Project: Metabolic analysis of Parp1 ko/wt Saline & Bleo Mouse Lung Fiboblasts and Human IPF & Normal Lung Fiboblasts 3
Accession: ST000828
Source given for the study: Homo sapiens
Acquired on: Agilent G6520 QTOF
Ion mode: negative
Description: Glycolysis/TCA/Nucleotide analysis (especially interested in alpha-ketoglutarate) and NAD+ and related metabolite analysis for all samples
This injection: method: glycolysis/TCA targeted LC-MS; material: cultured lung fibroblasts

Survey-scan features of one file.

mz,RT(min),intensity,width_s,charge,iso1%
711.472,29.14,7.4e2,31,-,-
693.970,29.14,7.3e2,62,-,-
281.247,29.17,1.2e3,12,-,-
417.076,29.17,7.8e2,8,-,-
316.061,29.17,7.6e2,55,-,-
417.071,29.19,8.6e2,39,-,-
176.989,29.19,8.5e2,5,-,-
796.023,29.19,8.2e2,60,-,-
128.034,29.21,1.5e3,177,-,-
177.041,29.22,9.4e2,19,-,-
284.266,29.24,1.3e3,57,-,-
682.588,29.24,1.0e3,95,-,-
199.170,29.26,7.6e2,25,-,-
711.481,29.27,8.6e2,13,-,-
195.033,29.27,7.3e2,7,-,-
235.180,29.29,1.4e3,211,-,-
211.063,29.29,8.0e2,16,-,-
699.484,29.29,7.8e2,6,-,-
195.904,29.32,1.0e3,60,-,-
325.016,29.32,9.9e2,65,-,-
211.066,29.32,7.2e2,13,-,-
285.101,29.36,2.7e3,18,-,-
176.985,29.36,7.9e2,16,-,-
297.154,29.37,9.6e2,10,-,-
316.064,29.37,7.3e2,30,-,-
940.998,29.37,7.0e2,12,-,-
978.976,29.39,8.0e2,55,-,-
223.021,29.39,7.1e2,37,-,-
274.051,29.42,1.7e3,77,-,-
210.931,29.42,1.6e3,24,-,-
796.022,29.42,8.3e2,5,-,-
192.955,29.42,7.8e2,35,-,-
897.022,29.42,7.5e2,54,-,-
345.086,29.44,1.1e3,51,-,-
299.001,29.44,8.0e2,26,-,-
684.601,29.46,7.8e2,16,-,-
192.068,29.47,7.4e2,13,-,-
712.482,29.51,9.4e2,15,-,-
129.091,29.54,1.0e3,93,-,-
177.042,29.54,8.3e2,7,-,-
225.078,29.56,7.8e2,8,-,-
192.908,29.56,7.7e2,5,-,-
684.591,29.56,7.4e2,7,-,-
725.995,29.56,7.3e2,25,-,-
1005.969,29.57,1.7e3,121,-,-
305.018,29.57,8.7e2,10,-,-
176.892,29.57,7.0e2,8,-,-
726.506,29.59,7.6e2,20,-,-
417.076,29.62,7.6e2,8,-,-
723.978,29.64,9.3e2,103,2,141
736.483,29.66,7.7e2,32,-,-
710.971,29.66,7.0e2,25,-,-
121.032,29.67,1.3e3,65,-,-
177.038,29.67,1.1e3,18,-,-
262.061,29.67,7.5e2,20,-,-
176.044,29.69,2.2e3,234,-,-
143.107,29.69,1.4e3,31,-,-
171.101,29.69,1.3e3,12,-,-
130.087,29.69,8.0e2,24,-,-
174.957,29.71,9.0e2,13,-,-
423.094,29.71,8.0e2,9,-,-
684.598,29.71,7.8e2,15,-,-
248.043,29.72,1.9e3,192,-,-
253.218,29.72,1.8e3,16,-,-
293.178,29.72,1.2e3,56,-,-
269.247,29.72,7.4e2,11,-,-
176.896,29.74,8.6e2,19,-,-
176.985,29.77,7.0e2,15,-,-
417.072,29.79,7.5e2,33,-,-
297.151,29.84,1.0e3,39,-,-
171.100,29.89,1.1e3,8,-,-
316.061,29.89,7.2e2,30,-,-
265.147,29.91,1.4e3,75,-,-
768.530,29.91,7.9e2,53,-,-
284.268,29.92,1.5e3,67,-,-
250.038,29.96,8.6e2,75,-,-
263.052,29.97,1.5e3,65,-,-
978.975,29.97,7.1e2,26,-,-
208.934,30.01,2.5e3,183,-,-
269.248,30.02,7.5e2,11,-,-
297.153,30.04,1.1e3,24,-,-
116.970,30.07,1.4e3,114,-,-
1008.001,30.07,1.1e3,93,-,-
274.050,30.09,1.3e3,34,-,-
152.934,30.09,7.5e2,27,-,-
151.052,30.09,7.2e2,41,-,-
242.178,30.09,7.2e2,10,-,-
171.100,30.11,1.1e3,15,-,-
143.107,30.12,1.6e3,303,-,-
305.018,30.12,8.6e2,11,-,-
325.015,30.14,8.8e2,16,-,-
197.807,30.14,7.9e2,31,-,-
423.093,30.14,7.9e2,28,-,-
684.601,30.16,8.2e2,88,1,41
271.083,30.16,7.1e2,12,-,-
227.201,30.21,2.0e3,115,-,-
682.583,30.21,9.5e2,8,-,-
724.984,30.22,9.2e2,99,-,-
196.904,30.24,8.3e2,25,-,-
177.036,30.27,9.7e2,27,-,-
171.137,30.29,1.6e3,198,-,-
297.153,30.29,7.9e2,25,-,-
174.955,30.31,8.9e2,8,-,-
262.062,30.32,8.2e2,25,-,-
150.934,30.32,7.7e2,52,-,-
174.990,30.34,1.1e3,59,-,-
293.175,30.34,8.6e2,8,-,-
177.040,30.34,8.4e2,11,-,-
682.590,30.34,7.8e2,14,-,-
263.053,30.41,1.5e3,39,-,-
271.085,30.41,9.4e2,45,-,-
693.971,30.42,8.6e2,108,-,-
151.054,30.42,7.7e2,7,-,-
232.921,30.44,1.1e3,35,-,-
725.990,30.44,7.6e2,63,-,-
723.977,30.47,6.9e2,9,-,-
710.967,30.49,7.2e2,62,-,-
316.063,30.51,7.4e2,52,-,-
723.493,30.52,1.1e3,6,-,-
232.925,30.52,1.0e3,49,-,-
250.039,30.52,9.3e2,18,-,-
608.102,30.52,8.8e2,8,2,49
265.146,30.52,8.6e2,40,-,-
345.089,30.56,1.0e3,24,-,-
176.894,30.56,8.7e2,15,-,-
299.004,30.56,8.0e2,33,-,-
195.907,30.56,7.7e2,8,-,-
174.989,30.56,7.4e2,14,-,-
724.989,30.57,8.8e2,9,-,-
192.956,30.57,7.2e2,39,-,-
728.995,30.59,1.4e3,36,-,-
151.055,30.59,1.1e3,4,-,-
305.020,30.59,7.8e2,24,-,-
715.973,30.59,7.4e2,50,-,-
253.216,30.61,1.6e3,182,-,-
293.177,30.62,7.8e2,73,-,-
711.473,30.64,9.9e2,32,-,-
725.499,30.66,1.3e3,107,-,-
284.266,30.69,1.4e3,25,-,-
199.168,30.69,8.8e2,48,-,-
298.999,30.69,8.6e2,14,-,-
994.026,30.71,7.9e2,20,-,-
225.079,30.72,8.0e2,25,-,-
711.483,30.72,7.2e2,13,-,-
151.050,30.72,6.9e2,7,-,-
129.092,30.74,8.7e2,21,-,-
137.891,30.81,1.5e3,28,-,-
116.971,30.81,1.3e3,6,-,-
417.074,30.81,8.0e2,118,-,-
223.019,30.81,7.0e2,30,-,-
263.056,30.82,1.3e3,6,-,-
941.001,30.84,1.1e3,21,-,-
481.960,30.84,7.0e2,21,-,-
682.588,30.87,8.4e2,30,-,-
423.089,30.87,8.3e2,39,-,-
737.512,30.91,7.1e2,10,-,-
173.955,30.91,7.0e2,4,-,-
325.014,30.92,9.3e2,38,-,-
712.483,30.92,7.9e2,43,-,-
250.039,30.92,7.5e2,17,-,-
710.469,30.94,8.9e2,14,-,-
265.149,30.94,7.5e2,7,-,-
726.511,30.94,7.4e2,28,-,-
248.042,30.96,2.0e3,16,-,-
176.897,30.96,7.8e2,10,-,-
699.487,30.96,7.5e2,20,-,-
242.217,30.96,7.1e2,11,-,-
345.091,30.97,1.0e3,25,-,-
345.086,30.99,9.7e2,24,-,-
303.232,31.01,7.3e2,14,-,-
284.268,31.02,1.5e3,28,-,-
116.969,31.02,1.4e3,48,-,-
225.079,31.02,7.3e2,13,-,-
299.001,31.04,1.0e3,8,-,-
196.902,31.04,7.1e2,52,-,-
711.477,31.06,8.9e2,31,2,57
173.002,31.06,8.8e2,8,-,-
724.983,31.07,1.0e3,31,-,-
176.894,31.07,7.6e2,17,-,-
305.021,31.09,7.0e2,23,-,-
211.065,31.11,7.4e2,6,-,-
248.044,31.12,2.0e3,41,-,-
263.052,31.12,1.7e3,20,-,-
174.991,31.12,9.4e2,13,-,-
269.244,31.12,9.1e2,6,-,-
223.020,31.12,7.7e2,15,-,-
177.040,31.16,8.9e2,59,-,-
299.002,31.17,9.4e2,8,-,-
121.032,31.19,1.1e3,66,-,-
286.101,31.21,7.8e2,9,-,-
325.018,31.22,7.5e2,18,-,-
265.143,31.26,7.8e2,12,-,-
1176.237,31.31,2.0e3,4,1,56
281.247,31.31,2.0e3,112,-,-
151.054,31.31,1.5e3,18,-,-
284.266,31.31,1.5e3,52,-,-
603.958,31.31,1.4e3,4,-,-
1007.999,31.31,1.4e3,34,1,26
481.961,31.31,1.2e3,5,-,-
796.021,31.31,1.1e3,79,-,-
